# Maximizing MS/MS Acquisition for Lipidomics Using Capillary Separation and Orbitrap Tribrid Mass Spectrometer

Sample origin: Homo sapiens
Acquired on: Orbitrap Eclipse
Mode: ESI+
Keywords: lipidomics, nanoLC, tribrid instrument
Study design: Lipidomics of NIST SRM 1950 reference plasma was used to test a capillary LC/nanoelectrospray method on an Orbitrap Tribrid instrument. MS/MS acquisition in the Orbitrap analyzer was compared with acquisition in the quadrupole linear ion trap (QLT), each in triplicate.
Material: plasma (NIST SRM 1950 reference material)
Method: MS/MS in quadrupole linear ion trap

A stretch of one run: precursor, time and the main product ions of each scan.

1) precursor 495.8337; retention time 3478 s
strong (>30%): 80.888 91.038 132.959 212.869 224.776 284.957 306.895 314.009 328.812 341.125 343.996 348.003 355.850 362.974 364.872 365.889 367.220 375.842 401.949 422.887 424.891 437.354 444.784 452.953 461.246 478.578 479.088 486.830

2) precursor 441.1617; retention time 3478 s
strong (>30%): 98.940 100.081 353.005
medium (5-30%): 108.101 117.136 180.898 198.986 242.045 301.299 311.785 350.207 352.115 424.035
weak (<5%): 59.016 80.906 119.914 180.111 198.205 202.110 237.871 255.095 279.705 316.025 323.906 327.939 372.758 389.083 406.760

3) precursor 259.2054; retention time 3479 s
strong (>30%): 54.899 56.937 94.968 99.056 101.037 111.004 122.984 129.007 146.942 158.958 161.099 170.974 175.126 185.069 213.042 214.807 217.134 241.180
medium (5-30%): 57.969 71.039 80.954 109.084 121.129 145.100 156.993 163.104 187.204 215.192

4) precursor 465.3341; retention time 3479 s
strong (>30%): 72.979 223.074 361.306 362.652 363.011 394.849 433.360 448.895
medium (5-30%): 83.116 104.041 148.941 163.993 165.915 210.110 226.945 236.939 260.757 300.809 330.202 346.889 358.898 360.857 370.791 392.174 432.765 438.955 448.028 449.427

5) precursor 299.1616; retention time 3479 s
strong (>30%): 56.953 281.076 282.900
medium (5-30%): 54.992 71.098 81.109 83.086 84.939 92.968 96.993 99.051 109.078 111.095 123.140 129.092 132.988 141.142 147.098 151.075 168.902 175.029 183.179 212.910 227.005 229.047 253.299 271.207 285.094

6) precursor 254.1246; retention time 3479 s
strong (>30%): 95.053 145.074 168.035 230.895 236.015
medium (5-30%): 57.072 71.029 81.025 83.016 87.073 91.073 92.964 96.058 99.122 105.017 107.075 109.034 119.147 121.143 123.166 141.173 141.986 175.116 181.070 218.132 218.968 226.009 237.091

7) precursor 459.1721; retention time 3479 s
strong (>30%): 359.019 429.078
medium (5-30%): 72.907 91.007 149.012 167.084 341.020
weak (<5%): 223.055 225.020 226.996 324.834 325.321 343.065 355.057 372.094 445.059

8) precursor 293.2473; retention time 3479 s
strong (>30%): 101.048
medium (5-30%): 56.995 58.940 83.001 109.099 122.991 148.991 165.026 237.053
weak (<5%): 68.952 71.019 84.961 97.075 102.130 137.095 142.823 145.064 157.102 163.189 181.056 189.002 191.227 193.011 221.929 222.924 229.264 247.022 257.130

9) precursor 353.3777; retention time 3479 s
strong (>30%): 56.938 71.009 85.078 97.036 99.068 100.008 111.043 282.984
medium (5-30%): 68.973 82.982 108.966 123.104 124.840 137.141 143.185 166.933 177.071 181.986 186.853 207.241 217.113 229.955 238.218 247.287 259.045 293.061 294.927 335.074

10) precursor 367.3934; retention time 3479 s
strong (>30%): 225.989 244.003
medium (5-30%): 57.064 70.960 75.030 84.961 147.055 262.117 303.074
weak (<5%): 57.951 73.106 99.080 109.042 111.028 117.160 124.964 137.166 164.130 174.818 196.984 204.071 229.253 236.979 243.276 310.371 348.817 349.148 349.913

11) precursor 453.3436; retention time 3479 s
strong (>30%): 91.051 164.182 210.144 211.060 227.002 228.104 309.180 314.146 320.114 363.274 376.107 379.225 390.050 390.428 398.472 407.080 435.125 435.527
medium (5-30%): 191.230 207.024 226.200 279.749 327.088 332.872 336.078 359.807 395.357 423.210

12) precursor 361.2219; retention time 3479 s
strong (>30%): 128.981 185.080
medium (5-30%): 69.091 70.972 81.081 97.050 99.012 108.961 111.026 114.948 139.031 163.081 163.818 164.122 171.904 173.037 205.069 215.118 219.068 227.875 230.839 245.231 285.315 290.030 301.006 315.268 317.110 326.801

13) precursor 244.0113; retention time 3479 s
strong (>30%): 54.998 83.067 159.925 215.978
medium (5-30%): 58.054 72.971 84.897 102.968 111.865 116.950 129.946 131.985 134.056 141.854 158.088 161.889 170.045 188.024 213.992 231.943 233.861
weak (<5%): 57.015 68.925 115.977 155.996 177.984 225.941 226.258

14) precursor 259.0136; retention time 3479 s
strong (>30%): 55.049 57.038 80.983 85.902 95.086 98.991 101.020 105.116 110.997 128.998 146.913 158.854 161.048 171.105 174.933 185.149 188.918 203.075 212.978 215.182 217.143 231.206 241.224
medium (5-30%): 71.037 82.909 102.035 135.134 214.780

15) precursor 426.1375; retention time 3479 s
strong (>30%): 228.995 270.989
medium (5-30%): 101.031 209.949 248.875 289.153 349.028 373.104
weak (<5%): 56.921 71.050 86.120 111.151 127.988 128.864 164.036 218.095 227.270 247.211 281.085 312.259 313.024 334.206 336.293 337.120 362.305 366.132 368.039 397.736

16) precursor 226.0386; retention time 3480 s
strong (>30%): 54.958 82.996
medium (5-30%): 72.980
weak (<5%): 56.927 69.024 70.985 84.989 93.064 97.093 100.111 107.029 108.048 109.090 119.975 121.077 123.058 149.075 170.883 199.148 208.854 209.181

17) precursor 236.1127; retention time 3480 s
strong (>30%): 180.077 236.116
medium (5-30%): 55.916 57.008 57.973 94.969 101.994 104.093 140.964 179.059 219.072
weak (<5%): 54.939 58.965 76.906 105.052 107.140 111.920 113.130 133.942 135.055 137.072 149.922 158.964 171.946 178.143 194.774 207.903 217.996

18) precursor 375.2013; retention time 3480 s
strong (>30%): 99.036
medium (5-30%): 54.996 68.961 73.016 84.114 85.927 90.956 125.024 128.952 142.178 146.874 191.152 206.075 234.015 239.072 243.242 243.872 254.167 255.066 261.196 273.104 288.144 289.069 293.967 304.245 339.785 347.307 357.166

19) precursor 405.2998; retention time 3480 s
strong (>30%): 57.043 71.076 148.948 222.086 224.043 225.951 226.948 228.170 241.081 300.011 302.112
medium (5-30%): 55.985 85.073 132.853 149.858 220.873 222.926 225.041 240.171 241.998 248.146 284.020 297.022 297.757 298.127 316.024 359.291 388.300

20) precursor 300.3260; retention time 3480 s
strong (>30%): 56.970 71.026 96.873 111.010 282.034
medium (5-30%): 54.962 57.958 69.086 82.934 85.070 86.105 86.999 88.918 107.058 124.999 129.161 134.080 149.043 158.799 170.987 176.062 205.140 210.154 221.914 223.766 239.941 258.959 282.738

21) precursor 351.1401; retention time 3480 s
strong (>30%): 101.041 227.986
medium (5-30%): 56.979 70.968 98.904 117.965 121.029 134.130 134.899 144.943 148.046 150.888 171.001 196.147 210.819 215.105 230.885 236.159 245.732 249.078 253.154 269.993 273.166 291.156 292.019 293.014 315.276 332.839

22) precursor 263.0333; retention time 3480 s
strong (>30%): 57.042 69.030 95.110 129.026 144.946 160.950 161.982 162.936 217.144 219.193 244.806
medium (5-30%): 54.977 71.096 81.094 109.037 113.055 118.984 120.848 137.064 146.978 149.097 165.078 192.967 207.239 218.156 221.032 227.198 245.170

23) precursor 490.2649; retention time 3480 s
strong (>30%): 419.855 446.219 490.268
medium (5-30%): 68.927 87.037 132.880 134.047 176.008 203.014 229.243 284.188 286.010 311.996 313.267 314.168 343.013 346.129 354.073 369.843 371.151 385.901 392.154 418.903 428.066 436.956 454.734 469.978 476.432

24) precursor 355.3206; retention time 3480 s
strong (>30%): 72.990 91.090 285.017
medium (5-30%): 268.769 269.181 302.912 337.022
weak (<5%): 54.914 70.946 81.004 85.046 92.946 109.132 110.989 120.993 123.145 127.048 145.057 199.068 212.983 251.006 252.096 253.271 256.070 287.085 295.356 323.141 338.921

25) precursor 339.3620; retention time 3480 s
strong (>30%): 56.932 70.986 83.095 85.034
medium (5-30%): 68.899 72.979 93.057 97.058 111.068 111.976 118.954 120.874 123.125 125.049 151.028 161.206 166.076 182.080 215.089 227.287 229.264 237.060 246.133 247.070 253.229 270.079 296.210 321.049

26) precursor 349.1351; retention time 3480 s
strong (>30%): 56.937 146.945 148.971 229.021
medium (5-30%): 64.885 83.955 84.976 98.913 99.969 109.067 113.897 114.953 139.151 153.042 162.928 168.893 175.031 226.140 226.990 231.023 240.733 243.257 261.099 267.850 271.096 289.133 325.662 331.242

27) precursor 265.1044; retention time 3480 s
strong (>30%): 54.939 56.934 82.987 95.106 97.090 111.061 123.097 148.991 162.999 177.064 209.153 222.940 246.891
medium (5-30%): 68.889 81.110 85.061 124.955 142.970 151.194 180.940 197.886 205.042 218.011 219.214 220.770 222.226 236.876 247.840

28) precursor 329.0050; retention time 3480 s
strong (>30%): 91.033 98.996 148.954 241.141
medium (5-30%): 56.953 83.117 123.087 201.082 206.995 222.974 226.977 228.106 239.097 261.845 312.015
weak (<5%): 90.093 101.097 109.865 114.137 166.988 174.798 186.967 222.065 233.041 235.089 240.050 248.247 287.062

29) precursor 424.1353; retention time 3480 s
strong (>30%): 71.010 99.067 226.208 229.062 235.221 256.027 288.884 302.232 309.110 360.024 379.011 393.154 407.019
medium (5-30%): 57.008 134.892 143.186 151.075 198.063 204.764 229.938 232.113 280.938 285.038 336.281 337.086 341.318 356.826 382.230

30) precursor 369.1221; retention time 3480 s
strong (>30%): 72.991 90.987 111.005 128.948 129.977 146.992 284.968 285.962 355.995
medium (5-30%): 54.947 56.941 71.000 74.000 92.008 101.992 112.087 148.091 148.886 149.910 151.066 167.955 269.924 284.088 299.097 299.954 301.043 301.901 302.247

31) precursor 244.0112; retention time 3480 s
strong (>30%): 69.067 115.048 161.957 217.983
medium (5-30%): 54.946 72.940 83.018 97.048 105.052 109.135 110.971 112.052 113.923 119.062 128.964 130.943 131.938 132.981 133.979 141.186 144.977 147.044 160.094 162.932 163.898 180.061 215.823 222.983

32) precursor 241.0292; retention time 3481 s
strong (>30%): 54.973 56.965 69.052 70.990 83.107 85.039 95.037 96.959 105.028 109.025 113.015 121.060 138.988 157.026 159.055 167.033 171.011 185.037 197.113 205.122 213.054 223.040
medium (5-30%): 73.044 90.949 100.103 107.058 114.129 128.992

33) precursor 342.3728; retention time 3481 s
strong (>30%): 56.972 71.005 85.099 91.041 97.054 98.975 100.054
medium (5-30%): 54.929 55.934 69.064 73.019 82.977 83.983 86.036 92.091 92.942 109.073 120.045 134.861 138.979 153.155 182.092 186.199 187.025 209.087 218.772 323.927 325.332

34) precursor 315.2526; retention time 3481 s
strong (>30%): 54.955 57.002 71.014 81.035 82.898 92.097 102.039 111.039 139.022 149.066 204.057 215.984 226.157 227.122 260.038
medium (5-30%): 71.995 86.095 87.987 90.929 117.086 123.040 140.057 144.164 155.195 174.997 176.072 213.912 298.308

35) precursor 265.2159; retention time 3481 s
strong (>30%): 56.911 70.992 72.995 95.093 123.165 149.003 162.932 176.981 189.192 205.137
medium (5-30%): 58.945 66.960 82.993 105.111 111.077 121.068 131.170 135.148 145.084 159.093 160.829 178.861 186.904 191.080 207.130 208.925 219.147 247.029

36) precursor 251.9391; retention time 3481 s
strong (>30%): 57.012 59.021 60.012 148.837 196.072 229.001 235.076
medium (5-30%): 87.080 96.034 96.995 98.888 101.050 111.060 117.913 140.032 148.149 149.977 163.078 169.949 174.915 175.855 189.018 190.992 192.966 207.038 207.963 223.968 234.174

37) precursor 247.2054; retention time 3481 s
strong (>30%): 57.016 219.058 223.982
medium (5-30%): 54.967 59.000 69.009 71.028 85.942 90.957 95.058 100.104 107.045 109.113 115.029 115.981 121.109 123.064 139.934 147.014 149.009 154.881 173.202 174.810 177.179 188.963 201.069 204.922 229.110

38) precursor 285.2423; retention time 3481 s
strong (>30%): 56.945 98.984 143.082 144.080 159.965 216.031
medium (5-30%): 54.971 63.022 69.059 70.972 81.063 85.115 87.985 89.086 111.959 116.939 121.078 123.135 130.003 141.965 157.933 159.051 170.075 184.849 188.108 211.193 233.901 268.979

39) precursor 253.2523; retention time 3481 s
strong (>30%): 98.960 141.027 179.123 197.095
medium (5-30%): 55.001 58.923 67.011 68.982 70.952 81.084 83.072 84.978 88.941 95.051 97.083 105.067 107.081 113.103 119.127 120.923 122.992 133.040 135.044 151.091 195.117 211.057 228.830 234.956

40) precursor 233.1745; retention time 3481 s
strong (>30%): 57.016 58.927 69.017 81.082 95.100 105.071 107.096 109.047 119.111 144.920 147.010 148.926 159.054 163.033 173.020 176.898 191.203 215.167 218.960
medium (5-30%): 84.930 93.013 97.001 121.115 130.983 133.166 177.202 204.824 216.963

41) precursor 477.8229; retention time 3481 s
strong (>30%): 149.155 151.000 167.045 220.930 221.824 225.006 226.096 227.095 227.883 239.973 240.969 242.046 295.973 297.150 299.982 300.899 301.737 302.056 356.317 370.855 372.150 384.451 426.232
medium (5-30%): 224.077 239.296 297.903 300.309 340.997

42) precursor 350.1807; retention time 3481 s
strong (>30%): 98.990 147.042 148.045 171.043 290.058
medium (5-30%): 56.915 70.968 71.999 79.939 82.976 99.959 101.009 133.110 148.852 170.144 223.074 227.244 228.268 229.025 230.158 232.998 234.860 243.128 271.978 275.015 308.942 327.715 332.317

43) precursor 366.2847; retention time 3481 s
strong (>30%): 56.950 59.030 101.028 157.073 270.227
medium (5-30%): 80.970 87.900 113.022 115.062 120.913 129.078 140.002 142.181 146.828 192.022 201.065 221.022 224.906 237.076 238.122 265.991 269.081 277.062 294.095 302.941 307.175 318.009 338.337

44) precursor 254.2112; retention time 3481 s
strong (>30%): 56.891 87.092 95.078 96.013 98.956 122.025 194.141 195.121 198.186 212.027 236.113
medium (5-30%): 54.971 58.021 93.006 97.061 118.951 137.035 142.016 149.014 161.020 163.124 165.961 175.097 180.114 197.100 201.159 208.926 210.161

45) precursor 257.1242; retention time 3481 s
strong (>30%): 54.954 57.039 68.950 71.057 83.030 89.094 95.123 99.039 107.981 135.913 142.165 183.116 211.065 239.101
medium (5-30%): 84.985 90.934 97.068 106.978 121.050 122.084 123.013 127.061 134.976 145.033 161.123 184.092 199.172 215.048

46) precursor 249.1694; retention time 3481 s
strong (>30%): 56.953 58.948 118.085 161.052 193.057
medium (5-30%): 42.913 54.938 68.930 80.994 83.070 86.054 96.994 104.960 107.055 109.092 123.102 131.008 132.963 137.121 149.113 156.951 160.138 175.068 189.042 207.186 221.031 223.046 231.095

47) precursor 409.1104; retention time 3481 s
strong (>30%): 229.089 271.004
medium (5-30%): 101.040 258.985
weak (<5%): 56.925 57.928 74.023 81.111 112.861 146.900 211.939 225.049 230.848 246.967 264.039 280.181 287.252 288.832 305.046 310.795 311.151 341.115 349.100 362.895 364.925 371.883 391.331 393.706

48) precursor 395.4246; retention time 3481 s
strong (>30%): 57.076 69.009 82.940 83.990 85.115 87.046 96.995 101.093 111.028 210.002 362.369
medium (5-30%): 70.978 148.912 171.030 180.897 185.227 199.136 206.784 216.953 228.945 232.104 233.266 235.138 247.145 261.130 291.945 339.778 377.190

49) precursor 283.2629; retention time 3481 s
strong (>30%): 88.056 142.037 143.075
medium (5-30%): 54.927 89.088
weak (<5%): 55.982 56.965 58.009 68.989 70.003 71.023 83.059 86.080 87.047 97.017 108.863 125.041 136.986 147.153 184.131 212.111 249.118 252.121 255.931 266.091

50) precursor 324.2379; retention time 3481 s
strong (>30%): 56.978 58.984 101.066 115.112 204.165 282.164
medium (5-30%): 85.095 87.099 88.949 94.871 98.873 112.931 121.045 135.841 156.952 162.948 163.948 173.041 200.808 212.097 225.148 228.119 239.969 262.834 289.336 296.005 307.234 309.142

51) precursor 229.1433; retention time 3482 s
strong (>30%): 55.032 68.970 100.107 108.033
medium (5-30%): 56.956 73.089 81.001 83.041 83.969 87.985 88.971 95.081 97.010 101.109 105.080 109.022 114.026 115.095 119.050 123.160 131.058 147.133 151.027 171.090 183.064 187.148 200.888 211.119
